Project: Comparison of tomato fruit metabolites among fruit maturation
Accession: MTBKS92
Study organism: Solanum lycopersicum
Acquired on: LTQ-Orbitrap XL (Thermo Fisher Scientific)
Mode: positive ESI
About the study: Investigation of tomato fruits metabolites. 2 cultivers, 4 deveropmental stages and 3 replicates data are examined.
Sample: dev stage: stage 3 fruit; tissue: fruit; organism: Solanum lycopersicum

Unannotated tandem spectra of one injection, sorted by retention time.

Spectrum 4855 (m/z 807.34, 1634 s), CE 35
mz=775.24 int=1000
mz=645.13 int=743
mz=613.24 int=352
mz=789.18 int=329
mz=757.21 int=274
mz=684.13 int=76
mz=612.61 int=56
mz=739.30 int=39
mz=652.35 int=36
mz=595.26 int=28
mz=721.21 int=28
mz=627.24 int=24
mz=771.37 int=21
mz=626.53 int=20
mz=731.26 int=20

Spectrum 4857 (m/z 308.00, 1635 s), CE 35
mz=279.95 int=1000
mz=307.94 int=842
mz=243.94 int=568
mz=265.84 int=420
mz=201.88 int=168
mz=244.90 int=82
mz=289.97 int=76
mz=208.11 int=40
mz=209.04 int=38
mz=175.02 int=33
mz=291.24 int=20

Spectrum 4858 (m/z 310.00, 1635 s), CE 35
mz=281.91 int=1000
mz=309.94 int=817
mz=245.91 int=398
mz=267.83 int=393
mz=244.00 int=155
mz=203.90 int=97
mz=292.11 int=61
mz=201.84 int=56
mz=113.91 int=50
mz=246.98 int=43
mz=208.05 int=37
mz=209.14 int=32
mz=269.06 int=22

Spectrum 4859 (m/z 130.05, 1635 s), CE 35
mz=129.85 int=1000
mz=83.80 int=326
mz=101.93 int=10
mz=111.95 int=7

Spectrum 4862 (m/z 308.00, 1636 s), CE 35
mz=280.01 int=1000
mz=307.95 int=725
mz=243.97 int=531
mz=265.83 int=413
mz=201.86 int=157
mz=245.01 int=87
mz=290.12 int=68
mz=208.99 int=41
mz=291.00 int=40
mz=174.94 int=35
mz=208.03 int=32
mz=272.93 int=23

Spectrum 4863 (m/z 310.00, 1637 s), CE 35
mz=281.86 int=1000
mz=309.99 int=864
mz=267.82 int=410
mz=245.94 int=333
mz=243.94 int=175
mz=203.92 int=81
mz=292.02 int=67
mz=246.98 int=54
mz=209.12 int=35
mz=201.95 int=34
mz=113.81 int=31
mz=245.20 int=30
mz=176.81 int=23

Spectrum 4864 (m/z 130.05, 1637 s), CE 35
mz=129.82 int=1000
mz=83.79 int=303
mz=101.91 int=10
mz=111.98 int=8

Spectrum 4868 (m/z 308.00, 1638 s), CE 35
mz=279.94 int=1000
mz=307.90 int=918
mz=243.92 int=587
mz=265.89 int=437
mz=201.86 int=159
mz=289.97 int=81
mz=244.88 int=67
mz=209.05 int=51
mz=208.10 int=36
mz=290.95 int=35
mz=280.89 int=26
mz=174.82 int=21
mz=273.06 int=20
mz=263.01 int=20

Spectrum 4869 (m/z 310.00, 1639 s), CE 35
mz=281.97 int=1000
mz=309.94 int=889
mz=267.83 int=388
mz=245.93 int=348
mz=243.95 int=199
mz=203.81 int=90
mz=292.03 int=65
mz=246.96 int=52
mz=201.85 int=40
mz=113.93 int=33
mz=208.93 int=29
mz=245.00 int=27

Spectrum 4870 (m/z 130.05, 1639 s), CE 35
mz=129.80 int=1000
mz=83.78 int=319
mz=111.92 int=12
mz=101.96 int=10

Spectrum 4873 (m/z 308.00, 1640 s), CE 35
mz=279.90 int=1000
mz=307.95 int=972
mz=243.92 int=517
mz=265.86 int=386
mz=201.96 int=152
mz=245.09 int=88
mz=290.07 int=71
mz=209.08 int=48
mz=207.95 int=34
mz=291.12 int=31
mz=267.00 int=25
mz=174.92 int=24
mz=281.06 int=23
mz=273.04 int=20

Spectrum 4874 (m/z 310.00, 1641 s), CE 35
mz=281.84 int=1000
mz=309.92 int=962
mz=267.89 int=472
mz=245.92 int=338
mz=243.92 int=189
mz=203.93 int=97
mz=292.19 int=72
mz=245.25 int=53
mz=208.99 int=38
mz=247.03 int=38
mz=113.82 int=36
mz=201.86 int=35
mz=207.86 int=28

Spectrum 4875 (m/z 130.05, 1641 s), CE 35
mz=129.84 int=1000
mz=83.77 int=316
mz=101.91 int=10
mz=111.86 int=10

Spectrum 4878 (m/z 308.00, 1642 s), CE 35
mz=307.94 int=1000
mz=279.92 int=992
mz=243.93 int=590
mz=265.89 int=476
mz=201.84 int=172
mz=245.04 int=112
mz=289.98 int=110
mz=208.90 int=65
mz=174.95 int=45
mz=207.98 int=43
mz=291.00 int=41
mz=179.88 int=23
mz=280.94 int=22
mz=262.85 int=22

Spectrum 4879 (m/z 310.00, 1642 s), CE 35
mz=281.89 int=1000
mz=309.89 int=954
mz=267.82 int=456
mz=245.92 int=410
mz=243.93 int=204
mz=203.94 int=119
mz=292.00 int=81
mz=246.96 int=49
mz=113.86 int=47
mz=201.91 int=42
mz=265.01 int=35
mz=209.03 int=29
mz=208.08 int=23

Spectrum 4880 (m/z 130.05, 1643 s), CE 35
mz=129.83 int=1000
mz=83.79 int=312
mz=101.95 int=11
mz=111.89 int=8

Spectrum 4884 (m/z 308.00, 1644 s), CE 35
mz=279.87 int=1000
mz=307.95 int=940
mz=243.90 int=573
mz=265.78 int=469
mz=201.90 int=143
mz=290.04 int=84
mz=244.94 int=75
mz=207.89 int=50
mz=291.02 int=45
mz=208.96 int=44
mz=174.85 int=30
mz=281.04 int=26
mz=261.97 int=20

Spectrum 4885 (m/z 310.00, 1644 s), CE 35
mz=281.95 int=1000
mz=309.89 int=873
mz=267.87 int=437
mz=245.90 int=381
mz=244.08 int=151
mz=203.84 int=116
mz=246.98 int=64
mz=292.02 int=57
mz=201.89 int=54
mz=209.04 int=35
mz=207.96 int=34
mz=114.02 int=30
mz=293.12 int=29
mz=210.95 int=22
mz=268.95 int=22
mz=176.97 int=21

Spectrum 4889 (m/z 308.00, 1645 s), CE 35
mz=279.91 int=1000
mz=307.92 int=886
mz=243.94 int=546
mz=265.93 int=468
mz=201.87 int=151
mz=244.92 int=106
mz=290.03 int=79
mz=174.86 int=51
mz=291.15 int=31
mz=208.05 int=28
mz=208.99 int=27
mz=280.96 int=26
mz=179.92 int=20

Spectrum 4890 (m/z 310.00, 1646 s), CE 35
mz=281.95 int=1000
mz=309.92 int=834
mz=267.87 int=482
mz=245.95 int=390
mz=243.95 int=226
mz=203.90 int=111
mz=291.96 int=78
mz=246.88 int=59
mz=209.09 int=46
mz=201.89 int=40
mz=244.93 int=37
mz=207.99 int=36
mz=292.98 int=24
mz=113.99 int=23
mz=265.01 int=22
mz=174.77 int=20

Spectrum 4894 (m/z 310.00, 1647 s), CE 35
mz=281.86 int=1000
mz=309.92 int=842
mz=245.95 int=367
mz=267.78 int=326
mz=243.93 int=172
mz=203.85 int=90
mz=292.06 int=72
mz=201.89 int=48
mz=113.91 int=44
mz=247.05 int=38
mz=208.99 int=35
mz=207.99 int=34
mz=211.01 int=22
mz=209.98 int=21

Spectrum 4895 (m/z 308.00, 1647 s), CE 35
mz=279.88 int=1000
mz=307.93 int=955
mz=243.97 int=574
mz=265.82 int=497
mz=201.93 int=158
mz=290.01 int=96
mz=244.97 int=91
mz=209.05 int=70
mz=208.08 int=39
mz=280.96 int=37
mz=237.91 int=34
mz=291.07 int=30
mz=174.84 int=29
mz=267.04 int=24

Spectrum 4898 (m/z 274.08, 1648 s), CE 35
mz=273.98 int=1000
mz=147.90 int=136
mz=152.89 int=131
mz=153.90 int=101
mz=146.93 int=93
mz=232.04 int=12
mz=179.95 int=7
mz=190.00 int=7
mz=255.96 int=6
mz=178.98 int=6
mz=154.91 int=5

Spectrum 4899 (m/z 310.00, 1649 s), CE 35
mz=281.93 int=1000
mz=309.90 int=810
mz=267.86 int=395
mz=245.99 int=313
mz=243.88 int=164
mz=203.92 int=78
mz=292.00 int=73
mz=247.04 int=46
mz=245.06 int=40
mz=293.11 int=38
mz=113.91 int=36
mz=207.95 int=28
mz=209.06 int=24
mz=268.96 int=24
mz=211.02 int=21

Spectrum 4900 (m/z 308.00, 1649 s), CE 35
mz=307.95 int=1000
mz=279.87 int=960
mz=243.95 int=565
mz=265.88 int=444
mz=201.81 int=148
mz=245.04 int=78
mz=290.20 int=66
mz=290.95 int=47
mz=209.02 int=47
mz=207.85 int=37
mz=174.85 int=33
mz=281.01 int=21

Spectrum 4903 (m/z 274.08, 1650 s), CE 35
mz=274.01 int=1000
mz=147.93 int=126
mz=152.90 int=123
mz=153.90 int=112
mz=146.96 int=95
mz=232.00 int=10
mz=179.92 int=10
mz=190.04 int=7
mz=178.93 int=7

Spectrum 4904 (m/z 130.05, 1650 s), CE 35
mz=129.85 int=1000
mz=83.83 int=322
mz=101.91 int=10
mz=111.90 int=8

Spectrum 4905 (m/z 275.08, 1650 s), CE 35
mz=274.98 int=1000
mz=154.83 int=110
mz=148.92 int=84
mz=146.90 int=72
mz=153.91 int=66
mz=152.95 int=60
mz=147.93 int=59
mz=233.07 int=9
mz=257.10 int=9
mz=180.97 int=9
mz=191.09 int=6
mz=179.97 int=6

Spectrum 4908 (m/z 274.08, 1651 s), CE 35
mz=273.94 int=1000
mz=147.90 int=146
mz=152.91 int=127
mz=153.89 int=104
mz=146.93 int=85
mz=189.96 int=9
mz=179.93 int=9
mz=231.99 int=8
mz=179.03 int=7
mz=149.02 int=5

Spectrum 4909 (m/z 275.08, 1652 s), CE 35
mz=275.00 int=1000
mz=154.88 int=107
mz=148.90 int=85
mz=153.92 int=82
mz=146.92 int=82
mz=147.94 int=65
mz=152.85 int=58
mz=233.07 int=14
mz=257.05 int=9
mz=181.02 int=7
mz=191.04 int=7
mz=120.89 int=6

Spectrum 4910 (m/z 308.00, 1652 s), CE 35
mz=279.91 int=1000
mz=307.96 int=879
mz=243.87 int=613
mz=265.89 int=442
mz=201.86 int=136
mz=289.99 int=107
mz=245.00 int=99
mz=208.92 int=64
mz=207.97 int=42
mz=291.00 int=33
mz=179.97 int=25

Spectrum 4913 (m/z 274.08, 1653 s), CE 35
mz=274.00 int=1000
mz=147.91 int=140
mz=152.84 int=135
mz=153.91 int=105
mz=146.88 int=98
mz=231.99 int=12
mz=179.92 int=11
mz=178.97 int=7
mz=154.99 int=6

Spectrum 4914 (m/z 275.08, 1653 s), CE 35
mz=274.99 int=1000
mz=154.96 int=103
mz=148.93 int=85
mz=147.00 int=83
mz=153.89 int=68
mz=147.97 int=65
mz=152.92 int=58
mz=233.01 int=10
mz=180.89 int=7
mz=257.12 int=6
mz=191.03 int=6

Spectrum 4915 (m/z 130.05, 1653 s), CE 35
mz=129.87 int=1000
mz=83.85 int=335
mz=111.96 int=10
mz=101.88 int=9

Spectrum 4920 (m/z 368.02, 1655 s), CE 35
mz=326.89 int=1000
mz=344.79 int=158
mz=358.79 int=61
mz=367.98 int=36

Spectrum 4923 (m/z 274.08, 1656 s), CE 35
mz=273.97 int=1000
mz=147.95 int=130
mz=152.93 int=123
mz=153.88 int=112
mz=146.93 int=96
mz=232.06 int=11
mz=178.95 int=9
mz=179.95 int=7
mz=189.95 int=7
mz=154.87 int=5

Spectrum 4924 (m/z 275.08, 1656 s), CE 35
mz=275.02 int=1000
mz=154.84 int=110
mz=146.92 int=81
mz=149.00 int=81
mz=153.92 int=70
mz=147.96 int=65
mz=152.95 int=56
mz=233.09 int=14
mz=181.02 int=10
mz=257.10 int=6
mz=180.04 int=5

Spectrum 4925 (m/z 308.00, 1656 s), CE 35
mz=279.87 int=1000
mz=307.91 int=937
mz=243.93 int=585
mz=265.86 int=461
mz=201.92 int=151
mz=244.94 int=95
mz=290.15 int=74
mz=208.05 int=60
mz=209.14 int=45
mz=174.91 int=38
mz=280.77 int=32
mz=291.03 int=31

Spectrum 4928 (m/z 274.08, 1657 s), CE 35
mz=274.00 int=1000
mz=147.93 int=132
mz=152.87 int=120
mz=153.99 int=106
mz=146.89 int=93
mz=232.04 int=11
mz=179.94 int=10
mz=190.08 int=7
mz=178.91 int=7
mz=255.94 int=5

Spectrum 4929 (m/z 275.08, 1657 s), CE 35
mz=275.01 int=1000
mz=154.87 int=114
mz=146.91 int=79
mz=148.93 int=77
mz=153.86 int=69
mz=147.93 int=66
mz=152.89 int=58
mz=233.05 int=14
mz=181.02 int=11
mz=257.03 int=6
